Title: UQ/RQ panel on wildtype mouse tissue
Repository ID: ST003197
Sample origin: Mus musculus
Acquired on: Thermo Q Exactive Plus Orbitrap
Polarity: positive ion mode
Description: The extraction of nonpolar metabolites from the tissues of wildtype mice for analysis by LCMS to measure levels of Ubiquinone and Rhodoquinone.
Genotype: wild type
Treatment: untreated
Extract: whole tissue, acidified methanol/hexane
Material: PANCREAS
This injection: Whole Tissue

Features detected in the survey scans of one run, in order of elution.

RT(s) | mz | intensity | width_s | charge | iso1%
560 | 935.720 | 2.8e4 | 19 | 1 | 55
560 | 774.435 | 2.7e4 | 2 | 1 | 44
560 | 681.495 | 1.8e4 | 1 | - | -
560 | 881.655 | 1.7e4 | 5 | - | -
560 | 818.451 | 1.7e4 | 1 | - | -
560 | 757.455 | 1.7e4 | 14 | - | -
560 | 884.688 | 2.0e4 | 15 | - | -
560 | 638.603 | 1.6e4 | 2 | - | -
561 | 922.746 | 2.3e4 | 16 | - | -
561 | 774.448 | 1.9e4 | 5 | - | -
561 | 649.443 | 1.8e4 | 34 | - | -
561 | 892.696 | 1.8e4 | 16 | - | -
561 | 834.588 | 1.7e4 | 7 | - | -
561 | 870.717 | 1.8e4 | 20 | 1 | 87
561 | 642.514 | 1.7e4 | 6 | - | -
561 | 792.555 | 1.6e4 | 6 | - | -
562 | 919.726 | 3.5e4 | 27 | - | -
562 | 766.530 | 3.1e4 | 65 | 1 | 49
562 | 867.700 | 2.7e4 | 37 | - | -
562 | 898.754 | 1.9e4 | 4 | - | -
562 | 753.518 | 1.5e4 | 5 | 1 | 46
562 | 677.478 | 1.8e4 | 2 | - | -
562 | 638.616 | 1.7e4 | 1 | - | -
562 | 732.555 | 1.7e4 | 6 | - | -
562 | 923.774 | 2.2e4 | 9 | - | -
562 | 908.680 | 1.5e4 | 4 | - | -
562 | 723.510 | 2.2e4 | 28 | - | -
563 | 774.434 | 2.1e4 | 4 | - | -
563 | 635.464 | 1.9e4 | 9 | 1 | 34
563 | 737.552 | 1.9e4 | 3 | - | -
563 | 738.510 | 1.7e4 | 8 | - | -
563 | 871.720 | 1.5e4 | 1 | - | -
563 | 750.530 | 1.9e4 | 4 | - | -
563 | 781.552 | 1.9e4 | 13 | - | -
564 | 723.513 | 2.0e4 | 1 | - | -
564 | 913.713 | 1.7e4 | 2 | - | -
564 | 621.442 | 2.4e4 | 3 | - | -
565 | 679.475 | 1.9e4 | 1 | - | -
565 | 751.533 | 1.6e4 | 3 | - | -
565 | 796.525 | 1.8e4 | 15 | - | -
565 | 693.473 | 1.5e4 | 13 | - | -
566 | 879.603 | 2.0e4 | 7 | - | -
566 | 833.578 | 2.0e4 | 5 | - | -
566 | 762.586 | 1.8e4 | 4 | - | -
566 | 808.584 | 1.7e4 | 20 | - | -
566 | 774.432 | 1.6e4 | 1 | - | -
566 | 913.722 | 1.6e4 | 2 | - | -
566 | 746.574 | 1.5e4 | 2 | - | -
566 | 702.533 | 1.8e4 | 1 | - | -
566 | 632.637 | 1.7e4 | 2 | - | -
566 | 834.593 | 1.8e4 | 12 | - | -
566 | 734.572 | 1.7e4 | 8 | - | -
567 | 835.585 | 2.0e4 | 3 | - | -
567 | 937.721 | 1.7e4 | 2 | - | -
567 | 751.535 | 1.6e4 | 4 | - | -
568 | 774.433 | 1.8e4 | 3 | - | -
568 | 658.516 | 1.6e4 | 2 | - | -
569 | 679.483 | 2.3e4 | 6 | - | -
569 | 635.464 | 1.9e4 | 13 | 1 | 35
569 | 774.448 | 1.8e4 | 3 | - | -
569 | 833.572 | 1.7e4 | 8 | - | -
569 | 907.672 | 2.4e4 | 5 | - | -
569 | 863.616 | 1.7e4 | 2 | - | -
569 | 884.696 | 1.6e4 | 2 | - | -
570 | 819.595 | 1.6e4 | 3 | - | -
570 | 781.550 | 1.9e4 | 3 | - | -
570 | 744.573 | 1.8e4 | 3 | - | -
570 | 660.493 | 1.6e4 | 25 | - | -
571 | 614.491 | 1.9e4 | 17 | - | -
571 | 757.460 | 1.6e4 | 1 | - | -
571 | 774.433 | 1.8e4 | 5 | - | -
572 | 765.524 | 2.0e4 | 15 | - | -
572 | 836.582 | 1.7e4 | 13 | 1 | 56
572 | 732.556 | 1.7e4 | 8 | - | -
572 | 753.519 | 1.6e4 | 5 | - | -
572 | 737.550 | 2.0e4 | 8 | - | -
572 | 885.701 | 1.9e4 | 7 | - | -
572 | 621.439 | 2.6e4 | 20 | - | -
572 | 863.620 | 1.5e4 | 2 | - | -
572 | 883.681 | 2.2e4 | 14 | 1 | 78
572 | 907.670 | 2.5e4 | 6 | 1 | 59
572 | 913.724 | 2.0e4 | 11 | - | -
572 | 818.475 | 1.7e4 | 12 | - | -
572 | 658.510 | 1.7e4 | 22 | - | -
572 | 923.760 | 2.6e4 | 2 | - | -
572 | 898.755 | 2.1e4 | 7 | - | -
573 | 762.592 | 1.7e4 | 7 | - | -
573 | 614.492 | 1.6e4 | 7 | - | -
573 | 819.600 | 1.6e4 | 3 | - | -
574 | 879.602 | 1.9e4 | 4 | - | -
574 | 744.565 | 1.7e4 | 2 | - | -
574 | 723.512 | 2.3e4 | 7 | - | -
574 | 833.585 | 1.6e4 | 1 | - | -
574 | 762.584 | 1.6e4 | 2 | - | -
575 | 775.572 | 1.7e4 | 11 | - | -
575 | 819.595 | 1.7e4 | 5 | - | -
576 | 939.739 | 1.6e4 | 4 | 1 | 57
576 | 922.747 | 1.9e4 | 7 | - | -
576 | 744.572 | 1.6e4 | 2 | - | -
576 | 757.461 | 1.6e4 | 4 | - | -
576 | 642.513 | 1.6e4 | 13 | - | -
577 | 884.689 | 1.6e4 | 5 | - | -
577 | 923.777 | 1.8e4 | 9 | - | -
577 | 863.626 | 1.5e4 | 5 | 1 | 58
577 | 834.598 | 1.8e4 | 2 | - | -
577 | 610.614 | 2.8e4 | 20 | - | -
578 | 774.433 | 1.8e4 | 1 | - | -
578 | 917.718 | 1.7e4 | 3 | - | -
578 | 884.686 | 1.6e4 | 4 | - | -
578 | 907.664 | 2.1e4 | 4 | - | -
578 | 885.697 | 2.0e4 | 7 | - | -
579 | 937.726 | 2.0e4 | 15 | - | -
579 | 677.476 | 1.5e4 | 5 | - | -
579 | 737.550 | 2.0e4 | 8 | - | -
579 | 738.515 | 1.7e4 | 2 | - | -
580 | 635.458 | 2.0e4 | 1 | 1 | 21
580 | 917.708 | 1.7e4 | 1 | - | -
580 | 819.601 | 1.7e4 | 2 | - | -
580 | 907.679 | 2.0e4 | 2 | - | -
580 | 912.723 | 1.5e4 | 5 | - | -
581 | 632.641 | 1.6e4 | 3 | - | -
581 | 774.430 | 1.6e4 | 3 | - | -
581 | 917.714 | 1.8e4 | 1 | - | -
581 | 751.530 | 1.6e4 | 1 | - | -
581 | 757.461 | 1.5e4 | 4 | - | -
581 | 897.734 | 2.6e4 | 3 | - | -
581 | 635.464 | 1.7e4 | 2 | - | -
581 | 737.556 | 1.7e4 | 1 | - | -
582 | 616.465 | 2.1e4 | 193 | - | -
582 | 828.561 | 3.6e4 | 1 | - | -
582 | 608.388 | 2.5e4 | 1 | - | -
582 | 652.427 | 1.9e4 | 1 | - | -
582 | 687.401 | 1.7e4 | 16 | - | -
582 | 614.486 | 1.6e4 | 2 | - | -
582 | 838.637 | 3.3e4 | 1 | - | -
582 | 625.393 | 2.8e4 | 3 | - | -
582 | 811.018 | 4.2e4 | 5 | - | -
582 | 638.661 | 3.5e4 | 2 | - | -
582 | 743.556 | 3.4e4 | 2 | - | -
582 | 930.522 | 2.7e4 | 1 | - | -
582 | 891.992 | 2.3e4 | 1 | - | -
582 | 665.456 | 2.2e4 | 2 | - | -
582 | 819.028 | 2.1e4 | 1 | - | -
583 | 951.554 | 3.6e4 | 1 | - | -
583 | 801.041 | 3.6e4 | 2 | - | -
583 | 838.483 | 3.3e4 | 1 | - | -
583 | 847.976 | 3.1e4 | 1 | - | -
583 | 638.652 | 3.1e4 | 1 | - | -
583 | 788.034 | 2.3e4 | 1 | - | -
583 | 866.669 | 2.0e4 | 1 | - | -
583 | 686.398 | 1.9e4 | 1 | - | -
583 | 896.002 | 1.6e4 | 1 | - | -
583 | 868.456 | 4.4e4 | 1 | - | -
583 | 696.506 | 4.3e4 | 3 | - | -
583 | 840.463 | 3.6e4 | 2 | - | -
583 | 961.401 | 3.4e4 | 3 | - | -
583 | 960.383 | 3.1e4 | 2 | - | -
583 | 798.029 | 3.0e4 | 1 | - | -
583 | 815.062 | 3.0e4 | 2 | - | -
583 | 931.953 | 3.0e4 | 3 | - | -
583 | 830.985 | 2.6e4 | 1 | - | -
583 | 783.002 | 2.4e4 | 1 | - | -
583 | 945.978 | 2.1e4 | 1 | - | -
583 | 896.986 | 1.8e4 | 1 | - | -
583 | 813.046 | 4.4e4 | 2 | - | -
583 | 861.987 | 4.0e4 | 1 | - | -
583 | 719.538 | 3.9e4 | 1 | - | -
583 | 873.995 | 3.1e4 | 1 | - | -
583 | 950.398 | 2.9e4 | 1 | - | -
583 | 890.012 | 2.6e4 | 1 | - | -
583 | 730.220 | 2.1e4 | 2 | - | -
583 | 954.792 | 2.0e4 | 1 | - | -
583 | 986.419 | 4.4e4 | 3 | 1 | 84
583 | 967.403 | 3.1e4 | 3 | - | -
583 | 702.200 | 3.0e4 | 2 | - | -
583 | 839.972 | 2.9e4 | 2 | - | -
583 | 620.657 | 2.6e4 | 2 | - | -
583 | 621.745 | 1.9e4 | 2 | - | -
583 | 622.748 | 1.9e4 | 1 | - | -
583 | 906.000 | 1.8e4 | 1 | - | -
583 | 830.473 | 3.7e4 | 3 | - | -
583 | 797.448 | 3.3e4 | 3 | - | -
583 | 705.562 | 3.2e4 | 2 | - | -
583 | 631.775 | 3.0e4 | 1 | - | -
583 | 950.560 | 2.9e4 | 4 | - | -
583 | 937.529 | 2.8e4 | 1 | - | -
583 | 864.991 | 2.5e4 | 1 | - | -
583 | 623.737 | 1.6e4 | 2 | - | -
583 | 614.635 | 1.6e4 | 2 | - | -
583 | 647.677 | 1.6e4 | 2 | - | -
583 | 980.371 | 3.6e4 | 3 | - | -
583 | 806.039 | 3.2e4 | 2 | - | -
583 | 957.935 | 2.4e4 | 2 | - | -
583 | 731.418 | 2.3e4 | 3 | - | -
583 | 941.960 | 2.2e4 | 2 | - | -
583 | 703.192 | 2.0e4 | 2 | - | -
584 | 963.552 | 4.5e4 | 3 | - | -
584 | 632.770 | 4.3e4 | 2 | 1 | 36
584 | 800.046 | 4.1e4 | 5 | - | -
584 | 889.015 | 3.5e4 | 1 | - | -
584 | 954.394 | 3.4e4 | 1 | 1 | 84
584 | 792.026 | 3.1e4 | 4 | - | -
584 | 991.423 | 2.6e4 | 2 | - | -
584 | 823.980 | 2.6e4 | 2 | - | -
584 | 841.960 | 4.3e4 | 2 | - | -
584 | 959.391 | 3.5e4 | 1 | - | -
584 | 974.398 | 3.3e4 | 2 | - | -
584 | 996.399 | 3.1e4 | 2 | - | -
584 | 796.021 | 3.1e4 | 3 | - | -
584 | 989.424 | 2.8e4 | 1 | - | -
584 | 607.152 | 2.0e4 | 1 | - | -
584 | 969.397 | 4.4e4 | 3 | - | -
584 | 845.990 | 4.3e4 | 4 | - | -
584 | 958.414 | 4.2e4 | 2 | - | -
584 | 804.026 | 4.2e4 | 2 | - | -
584 | 953.450 | 4.0e4 | 2 | - | -
584 | 619.308 | 3.6e4 | 2 | - | -
584 | 917.946 | 3.2e4 | 2 | - | -
584 | 930.954 | 2.9e4 | 3 | - | -
584 | 663.338 | 2.5e4 | 7 | - | -
584 | 944.968 | 2.4e4 | 2 | - | -
584 | 621.157 | 2.1e4 | 2 | - | -
584 | 819.478 | 2.0e4 | 1 | - | -
584 | 721.568 | 1.9e4 | 4 | - | -
584 | 881.999 | 4.5e4 | 2 | - | -
584 | 844.984 | 4.4e4 | 1 | - | -
584 | 912.480 | 4.3e4 | 2 | - | -
584 | 888.988 | 4.2e4 | 2 | - | -
584 | 816.522 | 4.1e4 | 3 | 1 | 58
584 | 933.432 | 3.7e4 | 2 | - | -
584 | 825.043 | 3.5e4 | 1 | - | -
584 | 732.419 | 3.4e4 | 3 | 1 | 63
584 | 975.408 | 3.3e4 | 1 | - | -
584 | 966.415 | 3.1e4 | 2 | - | -
584 | 900.973 | 3.0e4 | 4 | - | -
584 | 984.406 | 2.9e4 | 3 | - | -
584 | 826.999 | 2.9e4 | 2 | - | -
584 | 965.414 | 2.8e4 | 2 | - | -
584 | 925.951 | 2.5e4 | 2 | - | -
584 | 798.025 | 2.3e4 | 4 | - | -
584 | 638.652 | 2.3e4 | 1 | - | -
584 | 620.433 | 1.8e4 | 2 | - | -
584 | 874.010 | 4.2e4 | 2 | - | -
584 | 800.053 | 4.2e4 | 1 | - | -
584 | 883.998 | 3.9e4 | 2 | - | -
584 | 821.942 | 3.7e4 | 3 | - | -
584 | 829.978 | 3.6e4 | 2 | - | -
584 | 968.415 | 3.4e4 | 2 | - | -
584 | 922.523 | 3.2e4 | 2 | - | -
584 | 957.418 | 3.2e4 | 2 | - | -
584 | 832.460 | 3.1e4 | 2 | - | -
584 | 907.969 | 3.1e4 | 2 | - | -
584 | 788.034 | 3.1e4 | 2 | - | -
584 | 791.031 | 3.0e4 | 4 | - | -
584 | 897.979 | 3.0e4 | 4 | 2 | 176
584 | 922.971 | 2.7e4 | 1 | - | -
584 | 903.957 | 2.5e4 | 1 | - | -
584 | 702.189 | 2.4e4 | 1 | - | -
584 | 956.945 | 2.1e4 | 1 | - | -
584 | 872.990 | 4.4e4 | 3 | - | -
584 | 887.003 | 4.4e4 | 2 | - | -
584 | 885.006 | 4.4e4 | 3 | - | -
584 | 836.967 | 4.2e4 | 2 | - | -
584 | 910.951 | 4.2e4 | 1 | - | -
584 | 879.998 | 4.2e4 | 2 | - | -
584 | 951.378 | 4.0e4 | 1 | - | -
584 | 981.399 | 3.9e4 | 2 | 1 | 79
584 | 794.016 | 3.8e4 | 4 | - | -
584 | 923.953 | 3.8e4 | 2 | - | -
584 | 921.949 | 3.5e4 | 2 | - | -
584 | 977.428 | 3.4e4 | 1 | - | -
584 | 978.409 | 3.3e4 | 2 | 1 | 93
584 | 928.961 | 3.1e4 | 3 | - | -
584 | 905.979 | 2.9e4 | 3 | 2 | 158
584 | 912.968 | 2.9e4 | 2 | - | -
584 | 991.409 | 2.8e4 | 1 | - | -
584 | 775.537 | 2.8e4 | 2 | - | -
584 | 789.015 | 2.8e4 | 1 | - | -
584 | 965.940 | 2.6e4 | 2 | - | -
584 | 935.950 | 2.6e4 | 2 | - | -
584 | 799.040 | 4.2e4 | 5 | - | -
584 | 892.004 | 4.1e4 | 3 | - | -
584 | 893.991 | 4.1e4 | 2 | - | -
584 | 812.046 | 4.0e4 | 2 | - | -
584 | 831.981 | 4.0e4 | 3 | - | -
584 | 878.002 | 3.9e4 | 2 | - | -
584 | 846.988 | 3.8e4 | 2 | - | -
584 | 832.981 | 3.8e4 | 2 | - | -
584 | 929.962 | 3.7e4 | 2 | - | -
584 | 980.386 | 3.7e4 | 1 | - | -
584 | 889.979 | 3.6e4 | 3 | - | -
584 | 919.963 | 3.6e4 | 2 | - | -
584 | 787.015 | 3.5e4 | 3 | - | -
584 | 920.970 | 3.5e4 | 2 | - | -
584 | 795.020 | 3.4e4 | 5 | - | -
584 | 760.471 | 3.4e4 | 1 | - | -
584 | 814.033 | 3.3e4 | 3 | - | -
584 | 820.007 | 3.2e4 | 2 | - | -
584 | 927.955 | 3.2e4 | 2 | - | -
584 | 964.557 | 3.0e4 | 3 | - | -
584 | 996.393 | 3.0e4 | 1 | - | -
584 | 909.966 | 3.0e4 | 2 | - | -
584 | 939.946 | 2.9e4 | 2 | - | -
584 | 962.551 | 2.6e4 | 1 | - | -
584 | 942.945 | 2.6e4 | 2 | - | -
584 | 950.960 | 2.5e4 | 1 | - | -
584 | 958.943 | 2.4e4 | 2 | - | -
584 | 944.952 | 2.4e4 | 2 | - | -
584 | 997.418 | 2.3e4 | 3 | - | -
584 | 775.017 | 2.1e4 | 2 | - | -
585 | 816.041 | 4.4e4 | 3 | - | -
585 | 881.983 | 4.3e4 | 3 | - | -
585 | 894.012 | 4.2e4 | 3 | - | -
585 | 890.991 | 4.1e4 | 4 | - | -
585 | 833.985 | 4.0e4 | 2 | - | -
585 | 787.027 | 3.8e4 | 2 | - | -
585 | 830.976 | 3.8e4 | 3 | - | -
585 | 784.013 | 3.6e4 | 4 | - | -
585 | 797.017 | 3.5e4 | 6 | - | -
585 | 885.997 | 3.5e4 | 2 | - | -
585 | 904.963 | 3.2e4 | 2 | - | -
585 | 901.972 | 3.2e4 | 3 | - | -
585 | 818.451 | 3.2e4 | 5 | - | -
585 | 816.997 | 3.0e4 | 2 | - | -
585 | 937.956 | 2.7e4 | 1 | - | -
585 | 817.436 | 2.1e4 | 1 | - | -
585 | 857.976 | 4.5e4 | 2 | - | -
585 | 806.022 | 4.2e4 | 2 | - | -
585 | 892.996 | 4.0e4 | 3 | - | -
585 | 782.015 | 3.4e4 | 3 | - | -
585 | 887.982 | 3.0e4 | 1 | - | -
585 | 708.500 | 2.1e4 | 2 | - | -
585 | 813.054 | 4.3e4 | 1 | - | -
585 | 878.996 | 3.9e4 | 2 | - | -
585 | 781.012 | 3.5e4 | 3 | - | -
585 | 805.028 | 3.4e4 | 4 | - | -
585 | 649.532 | 3.2e4 | 1 | - | -
585 | 926.961 | 2.6e4 | 1 | - | -
585 | 773.021 | 1.9e4 | 2 | - | -
585 | 836.955 | 4.0e4 | 1 | - | -
585 | 930.517 | 3.9e4 | 2 | - | -
585 | 826.033 | 2.9e4 | 3 | - | -
585 | 840.444 | 2.4e4 | 1 | - | -
585 | 902.976 | 2.0e4 | 2 | - | -
585 | 803.022 | 4.5e4 | 2 | - | -
585 | 854.973 | 4.0e4 | 1 | - | -
585 | 889.460 | 3.9e4 | 1 | - | -
585 | 825.463 | 3.6e4 | 3 | - | -
585 | 882.982 | 3.5e4 | 3 | - | -
586 | 924.503 | 4.4e4 | 4 | - | -
586 | 911.526 | 4.4e4 | 1 | - | -
586 | 707.534 | 2.9e4 | 1 | - | -
586 | 776.015 | 1.9e4 | 2 | - | -
586 | 627.205 | 1.9e4 | 3 | - | -
586 | 774.527 | 4.0e4 | 2 | - | -
586 | 798.582 | 3.8e4 | 1 | - | -
586 | 814.051 | 3.3e4 | 2 | - | -
586 | 787.019 | 3.0e4 | 2 | - | -
586 | 920.502 | 2.8e4 | 1 | - | -
586 | 815.656 | 2.6e4 | 3 | - | -
586 | 774.019 | 1.6e4 | 2 | - | -
586 | 842.458 | 4.3e4 | 1 | - | -
586 | 963.576 | 3.0e4 | 1 | - | -
586 | 921.497 | 3.0e4 | 4 | - | -
586 | 819.019 | 2.2e4 | 1 | - | -
586 | 836.985 | 2.0e4 | 1 | - | -
586 | 778.027 | 1.6e4 | 2 | - | -
586 | 861.984 | 3.3e4 | 2 | - | -
586 | 807.017 | 3.2e4 | 3 | - | -
586 | 953.486 | 2.8e4 | 2 | - | -
586 | 832.991 | 2.6e4 | 1 | - | -
586 | 859.989 | 2.2e4 | 2 | - | -
586 | 829.013 | 3.7e4 | 2 | - | -
586 | 804.034 | 3.4e4 | 2 | - | -
586 | 891.989 | 3.1e4 | 1 | - | -
586 | 935.493 | 2.4e4 | 1 | - | -
586 | 842.002 | 2.4e4 | 2 | - | -
586 | 962.549 | 2.1e4 | 1 | - | -
586 | 809.020 | 1.9e4 | 1 | - | -
586 | 771.998 | 1.8e4 | 1 | - | -
586 | 831.995 | 1.8e4 | 1 | - | -
586 | 929.781 | 1.6e4 | 1 | - | -
586 | 672.511 | 1.5e4 | 4 | - | -
586 | 816.030 | 4.2e4 | 3 | - | -
586 | 907.477 | 3.8e4 | 2 | - | -
586 | 705.567 | 2.8e4 | 16 | - | -
586 | 820.018 | 2.2e4 | 2 | - | -
586 | 819.462 | 2.1e4 | 3 | - | -
586 | 901.484 | 4.5e4 | 2 | - | -
586 | 826.524 | 2.4e4 | 2 | - | -
586 | 963.551 | 2.2e4 | 1 | - | -
586 | 775.019 | 1.9e4 | 2 | - | -
586 | 916.967 | 1.6e4 | 2 | - | -
586 | 727.533 | 1.6e4 | 7 | - | -
587 | 801.024 | 3.6e4 | 2 | - | -
587 | 940.471 | 3.1e4 | 1 | - | -
587 | 842.477 | 3.0e4 | 1 | - | -
587 | 840.986 | 2.6e4 | 1 | - | -
587 | 825.031 | 2.2e4 | 2 | - | -
587 | 810.027 | 2.1e4 | 2 | - | -
